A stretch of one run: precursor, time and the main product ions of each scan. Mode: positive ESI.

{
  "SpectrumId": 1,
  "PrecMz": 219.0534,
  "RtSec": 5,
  "MZ": [54.985, 98.971, 158.990, 159.026],
  "abundance": [80, 999, 214, 372]
}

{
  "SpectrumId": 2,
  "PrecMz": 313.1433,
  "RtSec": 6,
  "MZ": [91.056, 149.022, 205.085, 296.161, 313.144],
  "abundance": [643, 999, 223, 59, 384]
}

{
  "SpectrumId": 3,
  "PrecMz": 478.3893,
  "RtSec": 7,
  "MZ": [88.113, 225.099, 311.165, 355.080, 371.117, 391.218, 418.250, 461.297, 478.396],
  "abundance": [687, 37, 58, 108, 31, 48, 67, 70, 999]
}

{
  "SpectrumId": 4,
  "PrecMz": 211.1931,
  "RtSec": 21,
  "MZ": [88.109, 98.980, 112.890, 127.046, 151.068, 165.042, 165.081, 169.093, 193.073],
  "abundance": [999, 44, 345, 107, 119, 45, 94, 77, 80]
}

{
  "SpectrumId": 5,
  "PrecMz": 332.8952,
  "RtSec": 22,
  "MZ": [136.940, 234.916, 332.894],
  "abundance": [999, 749, 300]
}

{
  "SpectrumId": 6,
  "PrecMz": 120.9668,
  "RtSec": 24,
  "MZ": [61.039, 61.065, 79.988],
  "abundance": [918, 999, 874]
}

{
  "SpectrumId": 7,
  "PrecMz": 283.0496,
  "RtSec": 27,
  "MZ": [114.959, 119.050, 162.987, 197.073, 223.078, 255.113, 266.997, 283.049],
  "abundance": [5, 17, 8, 5, 8, 6, 11, 999]
}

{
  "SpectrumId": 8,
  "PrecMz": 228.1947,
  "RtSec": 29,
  "MZ": [55.059, 67.057, 69.072, 77.040, 81.072, 83.089, 91.054, 93.071, 95.086, 97.066, 97.103, 105.035, 107.086, 109.101, 115.074, 119.090, 121.102, 123.081, 123.119, 127.087, 133.101, 135.116, 137.095, 147.118, 149.063, 149.131, 151.114, 151.147, 155.107, 175.148, 193.118, 193.159, 211.089, 211.102, 211.170, 228.194],
  "abundance": [117, 166, 34, 31, 172, 57, 26, 67, 266, 24, 42, 31, 22, 135, 23, 51, 31, 22, 48, 31, 139, 33, 35, 39, 71, 47, 52, 52, 29, 414, 52, 290, 60, 37, 285, 999]
}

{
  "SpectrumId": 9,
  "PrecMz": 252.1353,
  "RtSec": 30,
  "MZ": [84.079, 109.038, 123.093, 126.067, 139.042, 149.015, 151.079, 168.114, 179.106, 210.122, 235.167],
  "abundance": [43, 146, 104, 315, 220, 171, 57, 999, 250, 474, 466]
}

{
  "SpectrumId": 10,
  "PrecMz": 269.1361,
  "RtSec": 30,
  "MZ": [57.036, 104.993, 135.042, 139.041, 143.150, 153.055, 186.992, 209.116, 210.170, 211.081, 225.097, 241.129, 251.128, 251.159, 254.106, 269.132],
  "abundance": [42, 111, 57, 124, 106, 116, 72, 999, 61, 71, 84, 44, 503, 56, 61, 714]
}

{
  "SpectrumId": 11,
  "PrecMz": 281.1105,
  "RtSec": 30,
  "MZ": [56.970, 81.072, 84.088, 85.039, 98.972, 100.981, 112.899, 114.889, 119.052, 127.082, 135.079, 138.031, 141.064, 158.998, 160.037, 160.990, 161.008, 161.037, 192.946, 197.143, 201.052, 203.051, 221.036, 221.070, 221.098, 236.940, 253.164, 263.117, 263.160, 281.113],
  "abundance": [35, 21, 32, 21, 127, 12, 12, 50, 102, 52, 74, 41, 41, 44, 44, 44, 15, 89, 16, 65, 16, 50, 26, 69, 52, 54, 19, 57, 57, 999]
}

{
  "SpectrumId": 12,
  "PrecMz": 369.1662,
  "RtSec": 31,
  "MZ": [59.061, 93.055, 105.073, 123.063, 136.937, 142.082, 153.074, 184.045, 191.088, 218.945, 267.120, 271.092, 278.006, 279.015, 287.049, 287.128, 322.993, 351.190, 369.167],
  "abundance": [12, 5, 116, 12, 19, 6, 43, 29, 7, 16, 52, 17, 18, 105, 54, 27, 57, 99, 999]
}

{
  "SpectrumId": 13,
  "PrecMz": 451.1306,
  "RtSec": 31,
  "MZ": [136.939, 143.156, 160.903, 352.884, 353.119, 368.857, 391.038, 391.147, 416.326, 434.336, 451.131],
  "abundance": [19, 7, 35, 46, 31, 11, 98, 16, 34, 23, 999]
}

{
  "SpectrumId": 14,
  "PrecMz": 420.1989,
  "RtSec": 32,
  "MZ": [91.055, 119.050, 129.056, 147.065, 265.109, 267.121, 283.118, 383.970, 385.155, 385.174, 403.177, 420.205],
  "abundance": [43, 702, 52, 101, 371, 40, 999, 101, 55, 62, 433, 323]
}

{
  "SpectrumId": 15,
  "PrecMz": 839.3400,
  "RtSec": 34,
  "MZ": [425.136, 453.167, 839.339],
  "abundance": [283, 999, 128]
}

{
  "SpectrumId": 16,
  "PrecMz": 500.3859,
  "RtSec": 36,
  "MZ": [86.098, 175.134, 249.184, 277.216, 279.230, 291.231, 293.211, 297.244, 315.227, 331.266, 369.316, 387.182, 387.326, 393.311, 401.341, 405.334, 411.323, 419.350, 423.348, 429.336, 447.347, 465.283, 465.354, 483.326, 483.362, 500.389],
  "abundance": [83, 53, 134, 72, 148, 119, 45, 69, 67, 87, 42, 46, 150, 45, 319, 92, 140, 83, 66, 985, 920, 52, 999, 60, 616, 618]
}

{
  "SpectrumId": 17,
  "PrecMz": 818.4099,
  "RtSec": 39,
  "MZ": [119.085, 281.136, 387.181, 404.206, 415.210, 432.236, 455.164, 818.402],
  "abundance": [154, 99, 259, 165, 999, 644, 42, 382]
}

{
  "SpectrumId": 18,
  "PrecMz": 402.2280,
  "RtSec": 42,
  "MZ": [88.114, 402.222],
  "abundance": [999, 332]
}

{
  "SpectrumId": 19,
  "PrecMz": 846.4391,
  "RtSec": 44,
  "MZ": [119.086, 281.137, 415.212, 432.244, 846.439],
  "abundance": [110, 60, 999, 366, 290]
}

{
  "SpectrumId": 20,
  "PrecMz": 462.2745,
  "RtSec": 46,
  "MZ": [88.114, 119.085, 120.088, 121.095, 135.080, 136.082, 147.074, 197.081, 283.144, 325.036, 341.018, 380.269, 386.181, 402.177, 412.166, 413.251, 416.213, 416.228, 417.184, 417.214, 420.195, 427.303, 429.095, 443.998, 445.199, 445.219, 445.272, 445.345, 462.274],
  "abundance": [49, 200, 109, 36, 49, 36, 23, 33, 32, 42, 107, 28, 37, 85, 29, 38, 109, 42, 29, 526, 39, 29, 98, 40, 33, 60, 60, 51, 999]
}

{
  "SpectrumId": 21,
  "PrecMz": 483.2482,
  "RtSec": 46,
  "MZ": [69.042, 97.078, 101.104, 119.085, 279.234, 293.250, 315.231, 379.192, 384.325, 388.330, 401.344, 402.342, 412.297, 412.325, 423.056, 423.256, 429.349, 430.337, 447.352, 448.320, 448.348, 448.373, 465.295, 465.350, 465.359, 466.367],
  "abundance": [86, 46, 46, 139, 77, 79, 103, 45, 76, 205, 131, 355, 47, 477, 95, 214, 96, 847, 73, 122, 999, 49, 50, 125, 50, 882]
}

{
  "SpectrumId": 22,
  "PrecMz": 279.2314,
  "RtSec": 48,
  "MZ": [88.113, 98.976, 149.023, 158.996, 159.032, 201.046, 205.085, 219.017, 219.053, 219.091, 279.230],
  "abundance": [40, 999, 311, 470, 737, 259, 45, 56, 232, 141, 84]
}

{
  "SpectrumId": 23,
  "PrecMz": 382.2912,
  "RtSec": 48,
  "MZ": [88.113, 102.125, 133.062, 147.080, 161.134, 171.078, 187.148, 189.121, 196.040, 197.128, 203.140, 203.176, 227.140, 231.140, 245.154, 259.172, 259.239, 281.163, 284.013, 287.238, 299.158, 300.194, 301.253, 302.032, 305.249, 311.237, 319.265, 322.159, 324.192, 329.248, 346.023, 347.258, 365.216, 365.261, 365.287, 382.295],
  "abundance": [97, 38, 27, 29, 42, 32, 31, 24, 37, 29, 30, 25, 43, 33, 38, 28, 37, 29, 67, 97, 24, 54, 178, 72, 62, 55, 194, 62, 31, 313, 246, 431, 26, 119, 44, 999]
}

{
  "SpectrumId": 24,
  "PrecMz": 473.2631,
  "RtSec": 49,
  "MZ": [59.063, 413.219, 473.265],
  "abundance": [150, 14, 999]
}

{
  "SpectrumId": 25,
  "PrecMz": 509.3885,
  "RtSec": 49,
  "MZ": [59.063, 149.100, 184.074, 223.167, 224.180, 249.184, 315.224, 317.253, 339.243, 347.225, 357.283, 360.267, 364.243, 378.270, 378.288, 389.271, 404.363, 408.312, 420.341, 427.158, 428.357, 429.315, 437.341, 438.325, 449.246, 449.312, 451.163, 456.354, 464.368, 473.195, 473.352, 474.365, 491.354, 491.374, 492.373, 509.389],
  "abundance": [93, 54, 384, 109, 66, 138, 97, 59, 81, 61, 124, 83, 84, 128, 107, 87, 110, 89, 157, 68, 91, 174, 76, 115, 93, 163, 93, 589, 94, 72, 80, 999, 194, 178, 357, 961]
}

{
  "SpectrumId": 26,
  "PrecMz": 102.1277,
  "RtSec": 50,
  "MZ": [58.068, 60.047, 60.084, 74.100, 102.130],
  "abundance": [39, 410, 227, 22, 999]
}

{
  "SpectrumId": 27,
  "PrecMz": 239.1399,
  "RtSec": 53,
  "MZ": [71.958, 84.084, 95.087, 105.033, 110.022, 127.050, 128.029, 128.034, 154.081, 155.046, 163.078, 170.080, 180.978, 197.090, 209.111, 239.142],
  "abundance": [21, 30, 32, 105, 44, 125, 19, 42, 52, 146, 90, 98, 45, 303, 72, 999]
}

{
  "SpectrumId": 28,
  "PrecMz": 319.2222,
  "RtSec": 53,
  "MZ": [59.065, 88.116, 136.120, 154.937, 177.167, 238.181, 248.242, 284.258, 284.271, 319.223],
  "abundance": [14, 25, 21, 33, 47, 55, 14, 23, 15, 999]
}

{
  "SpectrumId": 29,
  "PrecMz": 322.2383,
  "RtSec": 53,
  "MZ": [84.078, 88.107, 157.088, 185.141, 197.103, 202.041, 221.050, 221.090, 235.178, 239.042, 239.150, 262.979, 263.139, 280.166, 305.180, 305.198, 305.251, 322.236],
  "abundance": [43, 35, 8, 51, 35, 9, 19, 19, 58, 19, 156, 115, 31, 21, 22, 22, 33, 999]
}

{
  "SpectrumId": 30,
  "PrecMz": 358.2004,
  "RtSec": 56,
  "MZ": [91.055, 149.023, 205.083, 229.042, 247.049, 256.969, 299.157, 313.146, 341.095, 358.201],
  "abundance": [86, 197, 106, 70, 31, 88, 64, 258, 763, 999]
}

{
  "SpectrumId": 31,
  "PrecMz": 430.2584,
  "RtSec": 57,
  "MZ": [88.112, 413.220, 430.260],
  "abundance": [999, 43, 685]
}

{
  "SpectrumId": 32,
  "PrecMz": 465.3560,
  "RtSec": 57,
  "MZ": [117.072, 133.104, 191.142, 279.231, 299.207, 305.246, 317.241, 363.325, 383.326, 385.295, 401.353, 405.201, 405.243, 405.327, 405.339, 411.325, 429.339, 430.358, 447.355],
  "abundance": [52, 42, 50, 293, 84, 63, 75, 92, 166, 71, 73, 109, 170, 73, 49, 291, 737, 75, 999]
}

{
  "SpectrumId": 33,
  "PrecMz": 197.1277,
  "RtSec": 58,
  "MZ": [113.030, 113.040, 113.056, 114.090, 137.105, 137.910, 152.922, 155.084, 155.112, 155.125, 197.129],
  "abundance": [221, 63, 95, 95, 69, 35, 37, 314, 74, 74, 999]
}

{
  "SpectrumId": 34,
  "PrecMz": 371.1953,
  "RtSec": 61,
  "MZ": [59.064, 268.260, 289.155, 354.211],
  "abundance": [999, 399, 97, 108]
}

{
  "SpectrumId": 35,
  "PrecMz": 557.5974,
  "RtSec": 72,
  "MZ": [256.300, 522.425, 540.433, 557.598],
  "abundance": [999, 101, 62, 173]
}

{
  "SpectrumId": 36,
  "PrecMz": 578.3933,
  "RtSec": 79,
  "MZ": [184.074, 502.328, 520.340, 578.391],
  "abundance": [115, 73, 999, 125]
}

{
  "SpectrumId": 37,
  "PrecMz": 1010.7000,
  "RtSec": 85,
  "MZ": [483.245, 518.323, 542.319, 1010.703],
  "abundance": [52, 246, 999, 680]
}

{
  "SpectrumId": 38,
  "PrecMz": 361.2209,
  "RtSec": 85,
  "MZ": [111.008, 129.020, 139.004, 157.012, 163.074, 185.082, 240.989, 259.156, 287.150, 301.198, 361.224],
  "abundance": [153, 873, 168, 67, 72, 999, 228, 551, 53, 108, 606]
}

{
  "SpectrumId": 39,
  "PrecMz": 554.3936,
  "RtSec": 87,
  "MZ": [184.074, 478.329, 496.340, 554.394],
  "abundance": [241, 56, 999, 123]
}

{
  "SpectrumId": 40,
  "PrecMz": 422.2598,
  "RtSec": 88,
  "MZ": [129.019, 130.021, 131.023, 139.002, 140.007, 141.008, 157.013, 158.018, 159.017, 185.082, 186.085, 187.086, 213.074, 214.079, 215.081, 217.034, 218.038, 219.041, 259.156, 260.156, 261.160, 271.144, 273.094, 274.101, 275.102, 329.159, 330.164, 331.166, 362.233, 363.228, 404.233, 405.238, 422.262],
  "abundance": [236, 101, 102, 129, 70, 57, 102, 72, 69, 219, 203, 220, 55, 62, 67, 41, 56, 94, 81, 97, 166, 41, 45, 66, 129, 57, 129, 392, 46, 227, 43, 999, 45]
}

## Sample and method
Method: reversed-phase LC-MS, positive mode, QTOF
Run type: pooled QC
Dataset: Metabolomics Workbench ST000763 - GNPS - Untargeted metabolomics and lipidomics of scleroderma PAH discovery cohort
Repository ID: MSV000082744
